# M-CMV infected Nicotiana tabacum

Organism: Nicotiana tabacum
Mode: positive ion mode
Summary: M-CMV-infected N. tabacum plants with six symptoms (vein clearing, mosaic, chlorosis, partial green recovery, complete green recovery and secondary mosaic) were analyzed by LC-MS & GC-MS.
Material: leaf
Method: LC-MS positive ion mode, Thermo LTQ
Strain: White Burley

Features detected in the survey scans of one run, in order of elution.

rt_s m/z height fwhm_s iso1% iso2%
299 524.3 3.6e4 2 - -
299 521.7 2.4e4 3 - -
299 337.4 2.3e4 4 - -
299 308.3 2.1e4 7 - -
299 615.5 1.9e4 4 - -
299 407.6 1.5e4 3 - -
299 635.2 1.4e4 3 - -
299 309.3 5.2e4 2 - -
299 105.2 5.1e4 11 - -
299 501.5 2.6e4 3 - -
299 569.5 2.6e4 5 - -
299 564.3 2.1e4 6 - -
299 435.6 2.0e4 4 - -
299 640.1 2.0e4 3 - -
299 485.4 1.4e4 7 - -
300 300.3 6.2e4 3 - -
300 390.5 4.5e4 2 - -
300 905.7 2.4e4 3 - -
300 955.7 2.2e4 2 - -
300 469.4 1.7e4 6 - -
300 641.8 1.6e4 3 - -
300 839.0 1.6e4 2 - -
300 621.5 1.4e4 11 - -
300 617.5 5.0e4 4 - -
300 235.1 4.3e4 3 - -
300 324.2 2.8e4 3 - -
300 342.2 2.8e4 5 - -
300 858.9 2.8e4 3 - -
300 613.4 2.0e4 3 - -
300 268.3 1.8e4 4 - -
300 193.2 1.7e4 7 - -
300 888.7 1.5e4 3 - -
300 221.2 1.4e4 16 - -
300 183.1 5.8e4 3 - -
300 258.4 4.2e4 2 29 22
300 817.7 2.7e4 4 - -
300 784.6 1.7e4 5 73 -
300 857.8 1.6e4 3 - -
300 733.5 1.3e4 10 - -
301 298.4 4.6e4 3 - -
301 322.2 3.8e4 2 - -
301 237.2 2.5e4 5 - -
301 455.7 2.3e4 4 - -
301 267.3 2.3e4 3 - -
301 414.4 1.4e4 11 - -
301 340.2 6.3e4 3 - -
301 291.2 4.5e4 3 - -
301 271.3 4.0e4 3 - -
301 995.6 2.5e4 2 - -
301 904.3 2.4e4 5 - -
301 218.1 2.2e4 12 - -
301 412.4 1.8e4 5 - -
301 653.5 1.6e4 7 - -
301 506.3 1.5e4 4 - -
302 244.2 7.4e4 2 - -
302 266.2 6.1e4 2 - -
302 815.7 3.4e4 2 - -
302 997.7 3.2e4 3 - -
302 188.1 3.1e4 4 - -
302 810.7 2.7e4 11 - -
302 992.0 2.7e4 6 85 -
302 165.0 2.6e4 25 - -
302 307.2 2.5e4 3 - -
302 364.5 2.4e4 3 - -
302 792.5 2.2e4 7 - -
302 386.3 2.1e4 2 - -
302 610.2 2.0e4 5 - -
302 809.8 1.7e4 4 - -
302 176.1 1.6e4 9 - -
302 510.6 1.4e4 3 - -
302 805.6 1.4e4 3 - -
302 251.3 3.5e4 5 - -
302 327.3 3.3e4 3 - -
302 974.7 2.9e4 2 - -
302 881.6 2.4e4 3 - -
302 669.7 2.1e4 4 58 -
302 826.5 2.0e4 4 - -
302 838.4 1.9e4 4 - -
302 903.5 1.9e4 3 - -
302 616.1 1.8e4 5 - -
302 451.4 1.6e4 3 - -
302 728.7 1.5e4 2 - -
302 683.2 1.4e4 3 - -
302 748.8 1.3e4 6 - -
302 747.6 1.3e4 6 - -
303 352.2 6.8e4 2 - -
303 326.2 4.1e4 2 - -
303 384.3 3.7e4 2 - -
303 707.5 2.3e4 1 - -
303 711.3 2.2e4 7 59 -
303 706.5 2.2e4 1 - -
303 273.4 2.0e4 6 - -
303 657.4 1.7e4 5 66 -
303 671.4 1.6e4 6 - -
303 577.6 1.6e4 3 - -
303 162.1 1.3e4 15 - -
303 335.4 6.9e4 2 - -
303 272.4 6.1e4 4 - -
303 360.3 3.8e4 7 - -
303 483.4 3.2e4 2 - -
303 925.7 3.1e4 3 - -
303 478.4 3.1e4 2 - -
303 240.2 2.1e4 6 - -
303 464.2 1.7e4 5 - -
303 611.3 1.6e4 9 - -
303 400.3 1.5e4 8 - -
303 697.0 1.4e4 4 - -
303 719.4 1.3e4 7 - -
303 834.8 1.5e4 7 - -
303 118.9 1.4e4 29 - -
303 969.7 1.4e4 8 - -
304 432.2 6.0e4 2 28 -
304 299.4 4.4e4 3 - -
304 480.5 4.2e4 2 - -
304 812.6 4.2e4 2 57 -
304 321.4 3.5e4 2 - -
304 367.4 2.9e4 7 - -
304 814.7 2.8e4 5 - -
304 996.6 2.4e4 3 - -
304 293.3 2.3e4 3 - -
304 457.5 2.1e4 2 - -
304 861.9 1.7e4 3 - -
304 746.4 1.6e4 6 - -
304 782.6 1.5e4 5 - -
304 396.3 1.3e4 14 - -
304 257.3 4.6e4 2 - -
304 990.8 4.2e4 2 - -
304 282.2 1.6e4 3 - -
305 598.2 7.0e4 2 - -
305 603.4 4.7e4 3 32 -
305 278.5 4.7e4 5 - -
305 297.2 4.0e4 2 - -
305 230.0 3.8e4 3 - -
305 365.4 3.3e4 5 - -
305 878.1 2.4e4 5 89 -
305 713.5 2.4e4 4 - -
305 792.7 2.1e4 6 - -
305 655.4 2.1e4 3 - -
305 852.3 2.1e4 3 - -
305 620.7 1.5e4 7 - -
305 580.1 1.4e4 3 - -
305 840.7 5.6e4 2 48 27
305 397.2 3.6e4 3 42 -
305 402.4 3.6e4 3 - -
305 371.3 3.3e4 2 - -
305 699.3 3.0e4 3 51 -
305 281.3 1.7e4 10 - -
305 423.3 1.7e4 10 - -
305 429.4 1.6e4 3 - -
305 447.3 1.5e4 3 - -
305 840.0 1.5e4 5 - -
305 444.5 1.4e4 4 - -
305 981.0 1.4e4 3 - -
305 795.7 1.4e4 7 - -
306 659.4 6.2e4 2 35 -
306 422.2 3.6e4 3 - -
306 583.5 2.9e4 4 - -
306 687.5 2.8e4 2 - -
306 737.6 2.3e4 3 - -
306 380.4 2.3e4 3 - -
306 250.2 2.3e4 4 - -
306 787.8 2.3e4 2 - -
306 859.4 2.0e4 4 - -
306 467.4 1.9e4 6 44 -
306 856.7 1.8e4 4 - -
306 427.4 1.7e4 2 - -
306 265.2 1.7e4 5 - -
306 951.1 1.6e4 6 - -
306 462.4 1.4e4 3 - -
306 601.3 1.4e4 2 - -
306 836.6 1.4e4 5 - -
306 677.2 1.4e4 3 - -
306 359.4 4.6e4 3 - -
306 350.3 4.2e4 3 - -
306 381.4 3.7e4 2 39 -
306 243.2 2.6e4 2 - -
306 509.5 1.9e4 3 - -
306 622.3 1.7e4 3 - -
306 680.5 1.5e4 7 - -
306 635.5 1.4e4 3 - -
306 781.2 1.3e4 5 - -
306 510.7 1.3e4 2 - -
306 715.6 5.7e4 2 44 -
306 567.5 4.6e4 2 42 -
306 728.8 4.2e4 2 - -
306 710.0 3.3e4 2 - -
306 320.4 3.1e4 5 - -
306 727.6 3.0e4 4 - -
306 739.6 2.5e4 3 - -
306 675.3 1.8e4 4 - -
306 776.5 1.7e4 4 - -
306 902.4 1.5e4 9 - -
306 828.2 1.4e4 2 - -
307 254.3 3.5e4 2 - -
307 903.8 3.3e4 5 - -
307 717.8 2.6e4 2 - -
307 666.2 2.6e4 4 - -
307 721.5 2.1e4 6 - -
307 730.1 2.0e4 3 - -
307 522.4 1.9e4 5 - -
307 623.0 1.8e4 6 - -
307 700.9 1.7e4 3 - -
307 585.7 1.4e4 5 - -
307 441.6 5.0e4 2 - -
307 745.5 3.3e4 2 - -
307 614.5 3.2e4 3 - -
307 413.4 2.9e4 11 - -
307 609.4 2.6e4 5 - -
307 669.3 2.3e4 3 - -
307 744.5 1.9e4 4 - -
307 527.6 1.5e4 12 - -
307 270.2 1.5e4 10 - -
307 448.2 1.5e4 2 - -
307 600.3 1.4e4 5 - -
308 745.8 5.6e4 2 - -
308 750.8 5.1e4 2 - -
308 846.6 5.0e4 3 - -
308 502.3 4.4e4 2 - -
308 705.8 2.6e4 2 - -
308 766.4 1.4e4 4 - -
308 852.1 7.3e4 2 - -
308 317.4 5.5e4 3 - -
308 231.1 4.7e4 2 - -
308 253.2 3.5e4 3 - -
308 453.3 3.1e4 1 - -
308 749.2 2.1e4 2 - -
308 446.3 2.1e4 3 - -
308 506.8 1.9e4 7 - -
308 848.2 1.9e4 5 - -
308 149.1 1.7e4 3 - -
308 748.4 1.7e4 3 - -
308 474.4 1.5e4 3 - -
308 832.7 1.5e4 9 - -
308 217.0 4.8e4 2 - -
308 668.2 4.7e4 4 - -
308 239.3 4.4e4 2 - -
308 799.7 4.3e4 2 49 -
308 440.6 3.9e4 2 - -
308 794.3 3.6e4 2 60 -
308 269.3 3.5e4 5 - -
308 850.6 3.1e4 3 - -
308 489.5 2.6e4 4 - -
308 415.3 2.4e4 3 - -
308 906.3 2.0e4 9 - -
308 414.4 2.0e4 5 - -
308 663.9 1.8e4 4 - -
308 551.6 1.5e4 5 - -
308 977.3 1.5e4 3 79 -
309 352.2 7.3e4 2 - -
309 357.4 4.4e4 2 - -
309 302.5 4.1e4 2 - -
309 885.7 3.0e4 2 - -
309 964.0 2.4e4 3 - -
309 233.3 2.1e4 3 - -
309 727.0 1.3e4 4 - -
309 964.7 4.6e4 2 - -
309 372.4 4.5e4 2 - -
309 725.0 2.3e4 3 - -
309 443.5 2.1e4 7 - -
309 877.5 1.8e4 3 - -
309 686.3 1.7e4 7 - -
309 692.4 1.6e4 9 - -
309 421.3 1.5e4 5 - -
309 798.7 1.5e4 6 - -
309 785.5 1.4e4 7 - -
309 548.7 1.4e4 7 - -
309 750.1 1.3e4 3 - -
310 710.3 2.9e4 3 - -
310 855.5 2.2e4 3 - -
310 776.2 2.1e4 2 - -
310 442.5 1.5e4 4 - -
310 172.2 1.5e4 7 - -
310 701.5 5.4e4 2 - -
310 955.4 5.0e4 3 - -
310 443.2 4.6e4 5 - -
310 712.6 3.6e4 2 - -
310 762.4 2.8e4 3 - -
310 651.5 2.8e4 5 - -
310 947.8 1.9e4 6 - -
310 953.0 1.8e4 9 - -
310 554.6 1.4e4 4 - -
310 957.8 1.4e4 2 - -
311 276.2 2.8e4 2 - -
311 463.5 1.5e4 5 - -
311 954.8 1.5e4 6 - -
311 883.0 1.4e4 3 - -
311 400.2 1.4e4 2 - -
311 787.7 2.7e4 3 - -
311 122.9 2.7e4 4 - -
311 926.0 1.7e4 3 - -
311 238.1 5.9e4 1 - -
311 699.5 3.4e4 3 - -
311 387.4 3.3e4 2 - -
311 721.4 2.6e4 2 64 -
311 881.3 2.2e4 3 - -
311 179.3 2.0e4 6 - -
311 247.2 1.8e4 5 - -
311 694.3 1.5e4 3 - -
311 717.6 1.5e4 3 - -
311 429.4 1.4e4 5 - -
312 469.6 5.7e4 2 - -
312 295.6 4.6e4 3 - -
312 728.8 4.0e4 2 - -
312 409.4 3.8e4 2 - -
312 229.2 3.5e4 3 - -
312 216.1 3.0e4 3 - -
312 524.3 2.7e4 3 51 -
312 349.4 2.4e4 5 - -
312 336.4 2.3e4 14 - -
312 639.1 2.2e4 3 - -
312 777.8 2.1e4 2 - -
312 791.2 2.0e4 4 - -
312 879.4 1.9e4 8 - -
312 241.3 1.8e4 3 - -
312 168.3 1.7e4 3 - -
312 527.6 1.7e4 4 - -
312 608.9 1.6e4 2 - -
312 403.3 1.6e4 7 - -
312 852.5 1.5e4 7 - -
312 589.5 1.5e4 6 - -
312 797.2 1.3e4 3 - -
312 370.3 6.1e4 5 - -
312 265.3 5.7e4 2 - -
312 284.1 4.3e4 3 - -
312 489.5 4.0e4 1 35 -
312 266.2 3.6e4 2 - -
312 315.4 3.4e4 2 - -
312 715.5 3.3e4 3 - -
312 228.1 2.5e4 3 - -
312 515.4 2.4e4 3 - -
312 259.4 2.0e4 3 - -
312 886.8 1.9e4 5 66 -
312 191.2 1.7e4 10 - -
312 755.2 1.6e4 5 - -
312 412.6 1.6e4 5 - -
312 509.4 1.4e4 3 - -
312 261.3 1.4e4 5 - -
313 243.4 5.9e4 3 - -
313 289.3 4.3e4 3 - -
313 484.5 3.3e4 2 - -
313 407.5 2.8e4 4 43 -
313 283.4 2.3e4 7 - -
313 794.9 1.9e4 2 - -
313 876.4 1.9e4 7 - -
313 635.6 1.6e4 5 - -
313 637.4 1.5e4 4 - -
313 368.5 4.7e4 2 - -
313 317.3 4.6e4 2 - -
313 260.2 2.6e4 4 - -
313 996.1 2.1e4 3 - -
313 992.7 1.8e4 5 - -
313 973.4 1.4e4 4 - -
314 374.2 6.2e4 3 - -
314 457.2 6.0e4 2 37 -
314 369.8 4.3e4 3 - -
314 478.3 4.0e4 3 - -
314 968.4 1.5e4 4 - -
314 376.4 6.7e4 2 - -
314 902.1 4.0e4 3 72 -
314 375.4 3.6e4 6 - -
314 854.6 3.0e4 3 - -
314 363.4 2.8e4 3 - -
314 223.2 2.7e4 9 - -
314 741.3 1.7e4 5 - -
314 901.0 1.4e4 3 - -
314 382.7 1.4e4 3 - -
315 335.4 5.6e4 3 - -
315 955.6 1.9e4 2 - -
315 990.5 1.5e4 2 - -
315 331.3 4.3e4 3 - -
315 856.7 3.4e4 3 79 -
315 878.2 3.1e4 15 - -
315 615.9 1.9e4 11 - -
315 215.3 1.6e4 10 - -
315 806.4 1.4e4 4 81 -
315 381.5 1.4e4 11 - -
315 905.8 4.5e4 3 - -
315 792.5 2.1e4 13 - -
315 923.6 1.8e4 7 - -
315 364.5 1.7e4 7 - -
315 616.5 1.6e4 4 - -
315 549.7 1.5e4 5 - -
316 361.3 6.8e4 2 - -
316 724.5 3.7e4 2 - -
316 483.5 3.6e4 5 - -
316 797.7 1.7e4 6 - -
316 622.6 1.6e4 18 - -
316 666.3 6.9e4 2 65 -
316 355.3 4.8e4 5 - -
316 306.1 4.6e4 3 - -
316 356.3 3.7e4 3 - -
316 663.2 2.5e4 2 50 -
316 739.3 2.4e4 4 41 -
316 262.2 2.4e4 8 - -
316 307.2 2.2e4 5 - -
316 858.8 2.1e4 3 - -
316 383.4 2.0e4 8 - -
316 801.2 1.8e4 6 - -
316 769.2 1.7e4 3 - -
317 674.6 4.5e4 2 - -
